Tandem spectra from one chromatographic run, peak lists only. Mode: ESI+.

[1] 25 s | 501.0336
**Top [above 60% of base peak]** 210.991 / 229.001 / 347.006
**High [25-60%]** 185.012 / 277.038
**Mid [5-25%]** 70.096 / 167.001 / 192.980 / 203.022 / 211.994 / 259.028 / 303.017 / 348.009 / 365.017
**Low [below 5%]** 295.048

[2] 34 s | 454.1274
**Top [above 60% of base peak]** 454.127
**Mid [5-25%]** 237.072 / 241.104 / 272.033 / 273.041 / 290.044 / 351.088 / 367.083 / 413.265 / 437.125
**Low [below 5%]** 212.984 / 254.022 / 286.013 / 393.100 / 395.095 / 411.110 / 435.106 / 436.116

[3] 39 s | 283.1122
**Top [above 60% of base peak]** 241.104
**High [25-60%]** 173.054
**Mid [5-25%]** 109.028 / 161.054 / 191.065 / 205.081 / 221.075 / 235.091 / 241.069 / 242.108
**Low [below 5%]** 223.057

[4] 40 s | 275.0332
**Top [above 60% of base peak]** 229.001
**High [25-60%]** 185.012 / 210.991
**Mid [5-25%]** 56.965 / 109.028 / 151.073 / 163.073 / 167.001 / 195.099 / 203.022 / 234.006 / 247.012 / 252.017 / 257.081
**Low [below 5%]** 235.057

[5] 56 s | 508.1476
**Top [above 60% of base peak]** 184.169 / 271.048 / 289.059 / 467.121
**High [25-60%]** 243.054 / 449.111 / 485.132
**Mid [5-25%]** 185.173 / 229.038 / 253.037 / 261.064 / 272.051 / 307.069 / 421.117 / 423.096 / 431.100 / 439.127 / 468.124

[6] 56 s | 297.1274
**Top [above 60% of base peak]** 173.054
**High [25-60%]** 235.091
**Mid [5-25%]** 205.080 / 249.107

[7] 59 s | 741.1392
**Top [above 60% of base peak]** 527.058
**High [25-60%]** 505.075
**Mid [5-25%]** 348.994 / 463.029 / 485.011 / 506.079 / 528.060 / 545.012

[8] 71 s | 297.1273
**Top [above 60% of base peak]** 255.120
**High [25-60%]** 205.080 / 235.091
**Mid [5-25%]** 173.054 / 249.107 / 256.123

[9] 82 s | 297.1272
**Top [above 60% of base peak]** 255.120
**High [25-60%]** 205.080 / 235.091
**Mid [5-25%]** 173.054 / 249.106 / 256.123

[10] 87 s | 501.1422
**Top [above 60% of base peak]** 455.134
**High [25-60%]** 273.041 / 437.125
**Mid [5-25%]** 255.030 / 257.070 / 301.038 / 320.066 / 419.114 / 454.127 / 456.137
**Low [below 5%]** 223.093

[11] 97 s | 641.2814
**Top [above 60% of base peak]** 405.158
**High [25-60%]** 257.069 / 387.147 / 441.178
**Mid [5-25%]** 239.058 / 273.041 / 275.080 / 406.161 / 421.128 / 423.170 / 439.154
**Low [below 5%]** 442.180

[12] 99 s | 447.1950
**Top [above 60% of base peak]** 247.091
**High [25-60%]** 429.137
**Mid [5-25%]** 62.982 / 229.081 / 248.095 / 263.038 / 430.140
**Low [below 5%]** 245.075 / 281.049

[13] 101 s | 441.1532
**Top [above 60% of base peak]** 257.069 / 405.131 / 423.144
**High [25-60%]** 257.046 / 273.042 / 275.080 / 403.119 / 421.130 / 422.134
**Mid [5-25%]** 102.091 / 239.059 / 255.030 / 274.047 / 331.108 / 335.093 / 387.148 / 406.134 / 424.146

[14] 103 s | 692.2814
**Top [above 60% of base peak]** 247.091
**Mid [5-25%]** 62.982 / 207.099 / 225.110 / 229.080 / 245.075 / 248.094 / 287.084 / 303.049 / 321.059 / 343.038 / 471.194 / 487.160 / 505.170 / 527.152
**Low [below 5%]** 469.151

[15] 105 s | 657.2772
**Top [above 60% of base peak]** 389.162 / 407.173
**High [25-60%]** 241.074 / 259.085 / 437.147 / 443.194 / 455.160
**Mid [5-25%]** 271.048 / 287.036 / 289.033 / 289.062 / 390.165 / 408.174 / 419.140 / 421.131 / 425.184 / 472.148 / 473.153

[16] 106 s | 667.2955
**Top [above 60% of base peak]** 429.155
**High [25-60%]** 447.166 / 465.176
**Mid [5-25%]** 263.056 / 281.067 / 299.077 / 411.145 / 430.158 / 448.169 / 483.187

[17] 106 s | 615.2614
**Top [above 60% of base peak]** 431.153
**High [25-60%]** 413.142
**Mid [5-25%]** 149.096 / 265.054 / 414.144 / 430.158 / 432.156

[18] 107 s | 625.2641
**Top [above 60% of base peak]** 423.145
**High [25-60%]** 405.134 / 422.137
**Mid [5-25%]** 257.046 / 274.049 / 403.119 / 406.137 / 421.130 / 424.149
**Low [below 5%]** 441.159

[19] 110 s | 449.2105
**Top [above 60% of base peak]** 247.091
**Mid [5-25%]** 229.080 / 248.094 / 265.054 / 413.142 / 431.153
**Low [below 5%]** 62.982

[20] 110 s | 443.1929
**Top [above 60% of base peak]** 241.074 / 389.162
**High [25-60%]** 259.085 / 407.174
**Mid [5-25%]** 223.063 / 242.077 / 250.079 / 257.069 / 277.095 / 390.166 / 403.120 / 406.135 / 408.177 / 423.163 / 424.153 / 425.191
**Low [below 5%]** 404.122

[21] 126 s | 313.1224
**Top [above 60% of base peak]** 203.065 / 273.073
**High [25-60%]** 173.054 / 265.101
**Mid [5-25%]** 81.033 / 221.075 / 248.900 / 250.109 / 251.086 / 266.911
**Low [below 5%]** 91.054 / 191.065 / 217.081 / 235.090

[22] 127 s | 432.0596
**Top [above 60% of base peak]** 385.052
**High [25-60%]** 386.055 / 413.047
**Mid [5-25%]** 213.078 / 241.072 / 387.049 / 414.051 / 415.046 / 432.060

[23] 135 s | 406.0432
**Top [above 60% of base peak]** 383.027
**High [25-60%]** 80.948 / 81.033 / 185.012 / 321.027 / 339.037 / 401.038
**Mid [5-25%]** 84.960 / 128.986 / 146.996 / 167.001 / 186.991 / 205.082 / 206.976 / 221.114 / 223.093 / 229.001 / 336.139

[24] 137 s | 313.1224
**Top [above 60% of base peak]** 203.065 / 273.073
**High [25-60%]** 173.054 / 265.101
**Mid [5-25%]** 221.075 / 235.091 / 250.109 / 251.086
**Low [below 5%]** 81.033 / 191.065 / 217.080

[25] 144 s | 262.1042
**Top [above 60% of base peak]** 221.078
**High [25-60%]** 202.107
**Mid [5-25%]** 121.101 / 147.049 / 177.090 / 220.085 / 222.081 / 229.091 / 257.069
**Low [below 5%]** 184.096

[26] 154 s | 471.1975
**Top [above 60% of base peak]** 339.155
**Mid [5-25%]** 340.158 / 471.197

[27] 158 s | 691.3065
**Top [above 60% of base peak]** 247.091
**High [25-60%]** 185.054 / 295.112 / 309.127 / 357.148
**Mid [5-25%]** 233.075 / 248.094 / 265.101
**Low [below 5%]** 203.065 / 217.080

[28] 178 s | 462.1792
**Top [above 60% of base peak]** 421.152
**High [25-60%]** 255.053 / 273.064 / 439.163
**Mid [5-25%]** 216.123 / 217.126 / 227.058 / 237.042 / 243.054 / 245.069 / 259.085 / 377.126 / 403.141 / 422.156 / 440.167 / 462.178
**Low [below 5%]** 241.074 / 291.074

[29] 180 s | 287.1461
**Top [above 60% of base peak]** 163.072
**Mid [5-25%]** 113.059 / 177.088 / 207.098 / 225.109

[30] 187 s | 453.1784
**Top [above 60% of base peak]** 287.079
**High [25-60%]** 269.069
**Mid [5-25%]** 84.959 / 241.074 / 259.085 / 288.083 / 310.095 / 389.163 / 407.174 / 453.178
**Low [below 5%]** 223.063 / 305.089

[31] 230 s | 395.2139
**Top [above 60% of base peak]** 248.161 / 395.211
**High [25-60%]** 170.042
**Mid [5-25%]** 249.165 / 333.239
**Low [below 5%]** 99.080 / 126.055 / 218.117 / 358.164 / 376.174

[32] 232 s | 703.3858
**Top [above 60% of base peak]** 363.188
**Mid [5-25%]** 292.151 / 364.191

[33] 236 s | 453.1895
**Top [above 60% of base peak]** 453.194
**High [25-60%]** 109.065 / 259.096 / 407.184 / 411.179 / 435.182
**Mid [5-25%]** 107.049 / 107.085 / 131.085 / 135.080 / 145.064 / 159.080 / 174.067 / 217.085 / 219.101 / 303.086 / 321.096 / 381.205

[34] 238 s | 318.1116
**Top [above 60% of base peak]** 272.080
**High [25-60%]** 290.090
**Mid [5-25%]** 254.069 / 273.083 / 295.096 / 300.066
**Low [below 5%]** 278.050

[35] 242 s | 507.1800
**Top [above 60% of base peak]** 383.106 / 459.159
**High [25-60%]** 261.106
**Mid [5-25%]** 177.088 / 185.054 / 207.098 / 221.041 / 309.105 / 384.109 / 385.160 / 415.132 / 445.143 / 460.161

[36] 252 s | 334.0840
**Top [above 60% of base peak]** 288.052 / 293.058
**High [25-60%]** 270.042 / 273.123 / 311.068
**Mid [5-25%]** 158.974 / 216.052 / 252.030 / 274.125 / 275.200 / 289.055 / 291.133 / 293.171 / 294.062 / 315.169 / 316.171 / 334.084
**Low [below 5%]** 271.043

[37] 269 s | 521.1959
**Top [above 60% of base peak]** 459.158
**High [25-60%]** 261.106
**Mid [5-25%]** 177.088 / 207.098 / 221.042 / 385.158 / 460.161

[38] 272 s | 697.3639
**Top [above 60% of base peak]** 377.204
**High [25-60%]** 343.151
**Mid [5-25%]** 203.104 / 378.207
**Low [below 5%]** 344.154

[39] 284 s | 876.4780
**Top [above 60% of base peak]** 876.478
**Mid [5-25%]** 472.286 / 518.366 / 681.427 / 858.466
**Low [below 5%]** 172.034 / 190.044 / 246.118 / 288.165 / 353.108 / 401.248 / 405.283 / 466.192 / 519.370 / 537.229 / 650.309 / 682.433 / 859.475

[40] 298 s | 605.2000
**Top [above 60% of base peak]** 605.200
**High [25-60%]** 174.067
**Mid [5-25%]** 145.064 / 159.080 / 173.059 / 232.109 / 259.096 / 489.190 / 517.184 / 533.216 / 561.181
**Low [below 5%]** 185.059 / 187.075 / 215.070 / 275.090 / 417.129 / 518.187 / 534.219

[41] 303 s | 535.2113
**Top [above 60% of base peak]** 337.159 / 535.211
**Mid [5-25%]** 177.088 / 207.098 / 283.151 / 338.161 / 461.211

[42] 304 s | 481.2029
**Top [above 60% of base peak]** 177.088
**High [25-60%]** 163.072 / 329.098
**Mid [5-25%]** 109.028 / 137.023 / 167.034 / 207.098 / 255.098 / 271.094 / 285.108 / 299.088 / 301.103 / 343.114 / 373.124 / 375.140 / 405.150 / 481.199
**Low [below 5%]** 330.101

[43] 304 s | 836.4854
**Top [above 60% of base peak]** 836.485
**High [25-60%]** 681.428
**Mid [5-25%]** 296.065 / 353.229 / 405.282 / 451.288 / 518.366 / 564.372 / 682.430 / 709.422 / 727.434 / 818.475
**Low [below 5%]** 275.090 / 507.197 / 614.352 / 728.434 / 791.468 / 792.489

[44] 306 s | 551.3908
**Top [above 60% of base peak]** 551.390
**Low [below 5%]** 533.381

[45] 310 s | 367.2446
**Top [above 60% of base peak]** 367.244
**Low [below 5%]** 67.054 / 81.070 / 93.070 / 95.085 / 107.085 / 109.101 / 111.080 / 119.085 / 121.101 / 133.101 / 147.116 / 149.132 / 163.111 / 195.099 / 275.200 / 293.210 / 349.237

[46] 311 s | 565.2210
**Top [above 60% of base peak]** 367.169 / 565.222
**High [25-60%]** 177.088 / 207.098
**Mid [5-25%]** 81.033 / 283.151 / 305.133 / 337.159 / 368.172 / 485.121 / 491.222 / 547.361
**Low [below 5%]** 199.133

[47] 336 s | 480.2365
**Top [above 60% of base peak]** 362.122
**High [25-60%]** 276.122
**Mid [5-25%]** 277.103 / 296.080 / 316.117 / 344.111 / 363.126 / 480.238
**Low [below 5%]** 232.096 / 305.085

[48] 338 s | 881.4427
**Top [above 60% of base peak]** 441.226
**High [25-60%]** 277.106
**Mid [5-25%]** 215.070 / 249.112 / 442.229
**Low [below 5%]** 233.080 / 259.096

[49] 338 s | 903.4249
**Top [above 60% of base peak]** 299.088 / 463.208
**Mid [5-25%]** 300.091 / 464.211

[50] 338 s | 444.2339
**Top [above 60% of base peak]** 278.110 / 279.112
**High [25-60%]** 277.106 / 444.235
**Mid [5-25%]** 159.080 / 160.083 / 187.075 / 188.078 / 215.070 / 216.073 / 217.075 / 234.084 / 235.086 / 250.115 / 251.117 / 260.099 / 261.102 / 280.114

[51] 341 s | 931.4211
**Top [above 60% of base peak]** 491.203
**Mid [5-25%]** 296.065 / 299.088 / 300.091 / 355.077 / 447.214 / 463.208 / 464.211 / 492.206
**Low [below 5%]** 326.075

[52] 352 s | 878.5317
**Top [above 60% of base peak]** 878.532
**High [25-60%]** 723.475
**Mid [5-25%]** 493.335 / 560.413 / 606.419 / 724.478 / 751.469 / 769.480 / 860.521
**Low [below 5%]** 275.090 / 380.251 / 439.209 / 440.213 / 447.329 / 610.390 / 656.396 / 833.513 / 834.539

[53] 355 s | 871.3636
**Top [above 60% of base peak]** 461.192
**High [25-60%]** 296.065
**Mid [5-25%]** 297.070 / 433.159 / 462.195
**Low [below 5%]** 275.090

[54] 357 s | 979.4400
**Top [above 60% of base peak]** 461.192 / 541.240
**High [25-60%]** 509.213
**Mid [5-25%]** 462.195 / 465.184 / 497.210 / 542.243
**Low [below 5%]** 346.052

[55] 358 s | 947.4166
**Top [above 60% of base peak]** 461.192 / 509.213
**High [25-60%]** 421.197 / 465.227
**Mid [5-25%]** 296.065 / 462.196 / 510.217
**Low [below 5%]** 439.210 / 466.232

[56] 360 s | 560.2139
**Top [above 60% of base peak]** 348.070 / 366.080
**High [25-60%]** 330.060 / 365.097
**Mid [5-25%]** 69.070 / 218.045 / 219.028 / 236.055 / 331.063 / 347.088 / 349.076 / 367.083
**Low [below 5%]** 105.070 / 284.055 / 302.066 / 319.093

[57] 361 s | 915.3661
**Top [above 60% of base peak]** 477.166
**Mid [5-25%]** 296.064 / 439.210 / 461.192 / 478.169
**Low [below 5%]** 69.070

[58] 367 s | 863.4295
**Top [above 60% of base peak]** 425.229 / 461.192
**Mid [5-25%]** 275.090 / 426.232 / 439.210 / 440.214 / 462.196
**Low [below 5%]** 69.071

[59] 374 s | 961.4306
**Top [above 60% of base peak]** 523.229
**High [25-60%]** 461.192
**Mid [5-25%]** 296.065 / 447.172 / 462.195 / 491.203 / 524.232
**Low [below 5%]** 421.197 / 475.208

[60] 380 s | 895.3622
**Top [above 60% of base peak]** 296.064
**High [25-60%]** 459.176
**Mid [5-25%]** 297.069 / 460.180

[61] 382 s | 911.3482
**Top [above 60% of base peak]** 312.038
**High [25-60%]** 296.065 / 475.151
**Mid [5-25%]** 275.091 / 297.070 / 313.042 / 459.177 / 475.209 / 476.154
**Low [below 5%]** 69.070 / 911.358

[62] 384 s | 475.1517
**Top [above 60% of base peak]** 312.039
**Mid [5-25%]** 313.042 / 475.150

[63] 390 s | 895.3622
**Top [above 60% of base peak]** 296.064
**High [25-60%]** 459.176
**Mid [5-25%]** 297.069 / 460.179

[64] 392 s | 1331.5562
**Top [above 60% of base peak]** 296.065
**High [25-60%]** 459.177
**Mid [5-25%]** 275.091 / 297.070 / 460.180
**Low [below 5%]** 163.111

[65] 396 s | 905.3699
**Top [above 60% of base peak]** 275.091
**Mid [5-25%]** 231.065 / 257.080 / 274.083 / 276.094
**Low [below 5%]** 69.070 / 107.049 / 296.065

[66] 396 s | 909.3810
**Top [above 60% of base peak]** 296.065
**Mid [5-25%]** 69.070 / 275.091 / 276.094 / 297.070 / 459.176 / 473.192
**Low [below 5%]** 474.196

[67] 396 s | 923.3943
**Top [above 60% of base peak]** 296.065
**High [25-60%]** 473.192
**Mid [5-25%]** 275.091 / 297.070 / 474.196
**Low [below 5%]** 310.080

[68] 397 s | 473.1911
**Top [above 60% of base peak]** 296.065
**High [25-60%]** 473.192
**Mid [5-25%]** 297.070 / 310.080

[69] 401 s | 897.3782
**Top [above 60% of base peak]** 296.065
**High [25-60%]** 459.176
**Mid [5-25%]** 297.070 / 460.180 / 461.192 / 623.295 / 897.378
**Low [below 5%]** 295.057

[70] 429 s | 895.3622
**Top [above 60% of base peak]** 296.064
**High [25-60%]** 459.176
**Mid [5-25%]** 297.070 / 621.279 / 895.362
**Low [below 5%]** 460.180

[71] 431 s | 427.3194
**Top [above 60% of base peak]** 69.070 / 427.323
**High [25-60%]** 81.070 / 83.085 / 95.085 / 121.101 / 267.174 / 391.298 / 409.310
**Mid [5-25%]** 57.070 / 105.070 / 107.085 / 119.085 / 133.101 / 145.101 / 147.116 / 161.132 / 285.184

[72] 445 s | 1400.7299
**Top [above 60% of base peak]** 964.534 / 1220.609
**High [25-60%]** 236.127
**Mid [5-25%]** 136.073 / 153.052 / 176.107 / 204.101 / 269.044 / 271.023 / 416.147 / 460.174 / 587.225 / 965.537 / 1188.587 / 1221.612
**Low [below 5%]** 148.110 / 421.280 / 492.201

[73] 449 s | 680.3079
**Top [above 60% of base peak]** 465.131 / 609.260
**High [25-60%]** 412.156 / 637.291 / 680.308
**Mid [5-25%]** 275.091 / 288.053 / 364.070 / 421.140 / 438.143 / 440.188 / 442.204 / 447.118 / 448.128 / 466.134 / 483.204 / 485.223 / 610.263

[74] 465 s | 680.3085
**Top [above 60% of base peak]** 465.131 / 609.260
**High [25-60%]** 412.155 / 680.306
**Mid [5-25%]** 270.065 / 275.091 / 288.052 / 364.070 / 421.141 / 438.144 / 440.189 / 442.203 / 447.119 / 448.128 / 466.134 / 483.206 / 610.262 / 637.290

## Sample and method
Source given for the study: Alternaria
Instrument: Q Exactive
This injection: method: C18 reverse phase, positive ESI, Q Exactive; extract: ethyl acetate
Dataset: Chemical and Genetic Fungal Diversity
